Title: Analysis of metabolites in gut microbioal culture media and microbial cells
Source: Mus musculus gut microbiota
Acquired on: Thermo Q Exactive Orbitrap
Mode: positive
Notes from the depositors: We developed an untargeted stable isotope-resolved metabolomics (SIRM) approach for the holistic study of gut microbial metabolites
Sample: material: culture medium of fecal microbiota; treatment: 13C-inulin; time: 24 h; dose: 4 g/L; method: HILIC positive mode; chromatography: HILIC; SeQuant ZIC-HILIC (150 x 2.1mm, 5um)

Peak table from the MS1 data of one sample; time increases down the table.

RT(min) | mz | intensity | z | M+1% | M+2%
10.23 | 276.118 | 2.8e6 | 1 | 15 | -
10.23 | 258.108 | 2.2e6 | - | - | -
10.23 | 303.129 | 1.7e6 | - | - | -
10.23 | 269.173 | 1.5e6 | - | - | -
10.23 | 578.794 | 1.3e6 | 2 | 59 | -
10.23 | 337.163 | 9.1e5 | - | - | -
10.23 | 345.097 | 8.8e5 | - | - | -
10.23 | 331.200 | 8.6e5 | - | - | -
10.25 | 74.024 | 6.0e6 | - | - | -
10.25 | 132.102 | 4.1e6 | - | - | -
10.25 | 266.080 | 1.1e6 | - | - | -
10.25 | 74.022 | 1.0e6 | - | - | -
10.25 | 234.043 | 9.1e5 | - | - | -
10.25 | 214.118 | 8.7e5 | - | - | -
10.28 | 245.022 | 3.6e6 | - | - | -
10.28 | 60.257 | 2.8e6 | - | - | -
10.28 | 347.191 | 2.5e6 | - | - | -
10.28 | 243.013 | 1.2e6 | - | - | -
10.28 | 74.006 | 9.9e5 | - | - | -
10.28 | 244.024 | 9.2e5 | - | - | -
10.28 | 161.092 | 8.2e5 | - | - | -
10.30 | 196.009 | 7.5e6 | 1 | 8 | 10
10.30 | 156.077 | 6.2e6 | 1 | 10 | -
10.30 | 153.999 | 6.0e6 | - | - | -
10.30 | 237.126 | 5.7e6 | - | - | -
10.30 | 236.123 | 5.0e6 | - | - | -
10.30 | 338.166 | 3.2e6 | - | - | -
10.30 | 152.990 | 3.0e6 | - | - | -
10.30 | 263.012 | 2.9e6 | - | - | -
10.30 | 235.119 | 2.9e6 | - | - | -
10.30 | 240.136 | 2.8e6 | 1 | 25 | -
10.30 | 546.239 | 2.5e6 | 1 | 28 | -
10.30 | 248.160 | 2.0e6 | - | - | -
10.30 | 224.004 | 1.8e6 | - | - | -
10.30 | 145.019 | 1.7e6 | - | - | -
10.30 | 74.006 | 9.1e5 | - | - | -
10.30 | 161.038 | 8.4e5 | - | - | -
10.30 | 376.170 | 8.2e5 | - | - | -
10.30 | 212.066 | 8.1e5 | - | - | -
10.32 | 193.010 | 3.4e6 | - | - | -
10.32 | 180.015 | 2.1e6 | - | - | -
10.32 | 241.127 | 2.1e6 | - | - | -
10.32 | 390.161 | 1.9e6 | 1 | 30 | -
10.32 | 367.110 | 1.3e6 | - | - | -
10.32 | 88.040 | 1.1e6 | - | - | -
10.32 | 330.169 | 9.3e5 | - | - | -
10.32 | 246.155 | 9.0e5 | - | - | -
10.32 | 76.022 | 8.6e5 | - | - | -
10.32 | 89.047 | 8.5e5 | - | - | -
10.35 | 288.175 | 3.4e6 | - | - | -
10.35 | 216.098 | 2.3e6 | - | - | -
10.35 | 190.118 | 1.1e6 | - | - | -
10.35 | 336.168 | 8.5e5 | - | - | -
10.37 | 144.011 | 3.2e6 | - | - | -
10.37 | 126.001 | 3.1e6 | - | - | -
10.37 | 242.124 | 1.8e6 | - | - | -
10.37 | 147.022 | 1.2e6 | - | - | -
10.37 | 298.052 | 9.8e5 | - | - | -
10.37 | 285.020 | 9.4e5 | - | - | -
10.37 | 287.172 | 8.5e5 | - | - | -
10.37 | 182.081 | 8.1e5 | - | - | -
10.39 | 244.129 | 5.7e6 | 1 | 12 | 7
10.39 | 288.120 | 5.4e6 | - | - | -
10.39 | 292.132 | 4.5e6 | 1 | 12 | -
10.39 | 277.096 | 2.4e6 | - | - | -
10.39 | 305.127 | 1.6e6 | - | - | -
10.39 | 334.144 | 1.3e6 | - | - | -
10.39 | 287.116 | 1.2e6 | - | - | -
10.39 | 296.090 | 9.8e5 | - | - | -
10.39 | 117.055 | 9.7e5 | - | - | -
10.39 | 245.076 | 9.3e5 | - | - | -
10.42 | 262.103 | 5.2e6 | - | - | -
10.42 | 148.043 | 1.4e6 | - | - | -
10.42 | 476.198 | 1.0e6 | - | - | -
10.44 | 101.060 | 2.4e6 | - | - | -
10.44 | 235.092 | 1.8e6 | - | - | -
10.44 | 139.098 | 1.1e6 | - | - | -
10.44 | 418.145 | 1.0e6 | - | - | -
10.47 | 116.071 | 3.0e6 | 1 | 6 | -
10.47 | 102.128 | 2.6e6 | - | - | -
10.47 | 163.053 | 2.2e6 | - | - | -
10.47 | 95.081 | 1.9e6 | - | - | -
10.47 | 269.025 | 1.8e6 | - | - | -
10.47 | 204.134 | 1.4e6 | - | - | -
10.47 | 232.129 | 1.4e6 | - | - | -
10.47 | 244.092 | 9.5e5 | - | - | -
10.47 | 339.105 | 9.0e5 | - | - | -
10.49 | 269.135 | 7.6e6 | 1 | 13 | -
10.49 | 205.118 | 5.6e6 | 1 | 17 | -
10.49 | 207.125 | 4.8e6 | - | - | -
10.49 | 239.102 | 2.1e6 | - | - | -
10.49 | 204.117 | 1.9e6 | - | - | -
10.49 | 261.155 | 1.8e6 | - | - | -
10.49 | 172.071 | 1.8e6 | - | - | -
10.49 | 208.128 | 1.7e6 | 1 | 17 | 24
10.49 | 321.149 | 1.5e6 | - | - | -
10.49 | 188.001 | 1.4e6 | - | - | -
10.49 | 403.083 | 1.4e6 | - | - | -
10.49 | 338.101 | 1.3e6 | 2 | 31 | -
10.49 | 248.031 | 9.7e5 | - | - | -
10.51 | 284.036 | 3.9e6 | 1 | 7 | 10
10.51 | 373.091 | 1.8e6 | - | - | -
10.51 | 374.094 | 1.6e6 | 1 | 23 | -
10.51 | 372.088 | 1.5e6 | - | - | -
10.51 | 371.084 | 1.4e6 | - | - | -
10.54 | 132.011 | 7.1e6 | 1 | 9 | -
10.54 | 449.169 | 2.3e6 | 1 | 20 | -
10.56 | 313.052 | 4.2e6 | 1 | 16 | 8
10.56 | 218.150 | 2.9e6 | 1 | 11 | -
10.56 | 289.114 | 1.5e6 | - | - | -
10.58 | 315.058 | 3.4e6 | - | - | -
10.58 | 582.216 | 2.8e6 | 1 | 23 | -
10.58 | 449.187 | 2.4e6 | 1 | 17 | -
10.58 | 414.045 | 2.1e6 | 1 | 16 | 12
10.58 | 195.603 | 1.4e6 | 2 | 16 | -
10.58 | 281.026 | 9.4e5 | - | - | -
10.58 | 417.055 | 8.1e5 | - | - | -
10.61 | 376.146 | 5.2e6 | 1 | 12 | 3
10.61 | 278.098 | 1.4e6 | - | - | -
10.63 | 435.154 | 5.6e6 | 1 | 17 | -
10.63 | 490.213 | 3.8e6 | 1 | 23 | 4
10.63 | 221.077 | 1.6e6 | - | - | -
10.63 | 364.230 | 1.3e6 | - | - | -
10.63 | 463.202 | 1.3e6 | - | - | -
10.63 | 332.156 | 9.5e5 | - | - | -
10.63 | 209.059 | 9.3e5 | - | - | -
10.66 | 384.034 | 2.5e6 | 1 | 12 | 13
10.66 | 577.245 | 1.7e6 | 1 | 24 | -
10.66 | 373.171 | 1.4e6 | 1 | 18 | -
10.66 | 372.187 | 1.2e6 | - | - | -
10.66 | 540.262 | 9.4e5 | - | - | -
10.68 | 286.150 | 6.0e6 | 1 | 12 | 3
10.68 | 285.092 | 4.9e6 | - | - | -
10.68 | 170.094 | 2.5e6 | - | - | -
10.70 | 272.135 | 3.1e6 | 1 | 14 | -
10.70 | 284.089 | 1.1e6 | - | - | -
10.70 | 315.166 | 1.1e6 | - | - | -
10.73 | 235.038 | 1.3e6 | - | - | -
10.75 | 208.027 | 2.6e6 | 1 | 7 | -
10.75 | 426.099 | 2.5e6 | 1 | 19 | 7
10.75 | 88.113 | 1.4e6 | - | - | -
10.75 | 242.077 | 1.1e6 | - | - | -
10.75 | 509.154 | 8.4e5 | 1 | 25 | -
10.78 | 146.027 | 6.8e6 | - | - | -
10.78 | 207.111 | 2.6e6 | 2 | 16 | -
10.78 | 245.059 | 2.0e6 | - | - | -
10.78 | 413.213 | 1.1e6 | 1 | 17 | -
10.78 | 309.074 | 1.1e6 | - | - | -
10.82 | 149.147 | 1.5e6 | - | - | -
10.85 | 421.013 | 1.6e6 | 1 | 12 | 21
10.85 | 401.177 | 1.5e6 | 1 | 15 | -
10.85 | 419.006 | 1.3e6 | 1 | 29 | 19
10.85 | 150.150 | 8.7e5 | - | - | -
10.85 | 268.078 | 8.6e5 | - | - | -
10.85 | 262.139 | 8.3e5 | - | - | -
10.87 | 131.117 | 5.8e6 | - | - | -
10.87 | 348.139 | 1.8e6 | 1 | 15 | -
10.87 | 310.113 | 1.3e6 | 1 | 15 | -
10.89 | 151.153 | 7.4e6 | - | - | -
10.89 | 371.144 | 1.3e6 | 1 | 16 | -
10.89 | 301.150 | 1.0e6 | - | - | -
10.92 | 422.122 | 5.6e6 | 1 | 16 | 4
10.92 | 128.107 | 5.5e6 | - | - | -
10.92 | 258.144 | 3.3e6 | 1 | 12 | -
10.92 | 223.074 | 1.7e6 | - | - | -
10.92 | 202.063 | 8.2e5 | - | - | -
10.94 | 374.118 | 4.2e6 | 1 | 15 | -
10.94 | 168.096 | 2.1e6 | - | - | -
10.94 | 368.105 | 1.5e6 | 1 | 13 | -
10.94 | 414.090 | 1.3e6 | 1 | 19 | 15
10.94 | 297.020 | 1.2e6 | - | - | -
10.97 | 345.176 | 2.7e6 | 1 | 15 | -
10.97 | 315.031 | 2.4e6 | 1 | 6 | 8
10.97 | 426.161 | 1.5e6 | 1 | 21 | -
10.97 | 319.126 | 1.3e6 | - | - | -
10.97 | 412.083 | 1.3e6 | 1 | 17 | -
10.97 | 323.003 | 1.3e6 | - | - | -
10.99 | 343.172 | 3.8e6 | 1 | 13 | -
11.01 | 152.157 | 5.5e6 | - | - | -
11.01 | 120.011 | 4.8e6 | 1 | 4 | 5
11.01 | 362.155 | 4.0e6 | 1 | 17 | -
11.01 | 150.150 | 3.8e6 | - | - | -
11.01 | 191.066 | 2.3e6 | 1 | 7 | -
11.01 | 219.010 | 1.9e6 | - | - | -
11.01 | 132.120 | 1.6e6 | - | - | -
11.04 | 487.213 | 4.7e6 | 1 | 24 | 4
11.04 | 330.013 | 1.2e6 | - | - | -
11.04 | 418.167 | 8.2e5 | - | - | -
11.06 | 122.063 | 3.8e6 | - | - | -
11.06 | 72.081 | 3.0e6 | - | - | -
11.06 | 105.037 | 1.9e6 | - | - | -
11.06 | 509.190 | 1.2e6 | - | - | -
11.06 | 435.153 | 1.1e6 | 1 | 22 | -
11.06 | 135.130 | 1.1e6 | - | - | -
11.06 | 226.020 | 1.0e6 | - | - | -
11.06 | 123.092 | 9.9e5 | - | - | -
11.06 | 452.027 | 9.4e5 | - | - | -
11.08 | 152.157 | 7.4e6 | - | - | -
11.08 | 497.172 | 3.7e6 | 1 | 21 | 8
11.08 | 129.110 | 3.6e6 | - | - | -
